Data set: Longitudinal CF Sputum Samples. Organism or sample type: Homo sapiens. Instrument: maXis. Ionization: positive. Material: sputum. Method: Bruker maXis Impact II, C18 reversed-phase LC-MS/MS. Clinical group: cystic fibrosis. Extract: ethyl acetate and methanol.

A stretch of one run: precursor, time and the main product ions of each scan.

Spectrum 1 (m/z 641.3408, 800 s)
138.054:39.9
168.065:38.8
204.086:40.7
264.271:48.0
279.002:17.4
318.027:17.0
366.137:100.0
420.059:81.8
421.066:28.5
520.506:34.4

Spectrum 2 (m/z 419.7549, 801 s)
163.011:18.6
184.072:31.3
256.001:30.1
333.154:49.4
335.166:100.0
336.178:25.2
337.198:17.8
351.157:19.9
354.182:22.8
355.188:40.1

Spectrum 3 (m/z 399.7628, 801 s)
125.003:9.6
184.073:93.3
237.992:19.9
256.004:100.0
264.271:31.5
274.014:25.5
337.203:23.9
370.248:20.1
370.748:11.0
379.248:19.4

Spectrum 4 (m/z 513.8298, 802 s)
186.968:9.2
264.268:100.0
265.272:11.9
282.281:11.3
300.999:10.4
379.030:16.7
421.228:13.1
447.304:13.1
464.323:14.0
465.321:9.6

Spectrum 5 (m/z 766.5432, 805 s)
101.073:15.2
110.068:18.7
129.100:11.7
184.074:100.0
187.146:44.3
215.137:19.0
339.283:15.5
393.181:11.7
625.520:70.1
626.521:23.9

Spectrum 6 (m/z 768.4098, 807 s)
86.099:13.2
184.073:100.0
187.142:38.5
339.289:13.0
625.517:79.4
626.524:33.2
627.524:25.7
649.354:12.4
766.572:20.5
768.407:20.4

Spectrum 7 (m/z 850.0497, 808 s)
120.081:10.1
257.119:7.3
277.149:8.8
348.194:8.3
737.102:7.7
777.526:7.7
788.572:8.5
807.998:100.0
809.004:19.4
850.055:40.8

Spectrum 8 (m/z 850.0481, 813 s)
110.073:10.0
116.075:5.4
381.143:5.4
615.799:5.6
634.795:5.9
807.424:5.5
807.995:100.0
809.009:19.1
810.004:6.0
850.044:10.8

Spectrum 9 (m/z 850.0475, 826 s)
129.101:3.0
135.006:4.3
159.089:3.1
267.265:3.2
623.022:3.1
675.987:10.9
728.845:3.3
808.004:100.0
808.997:11.2
850.052:3.6
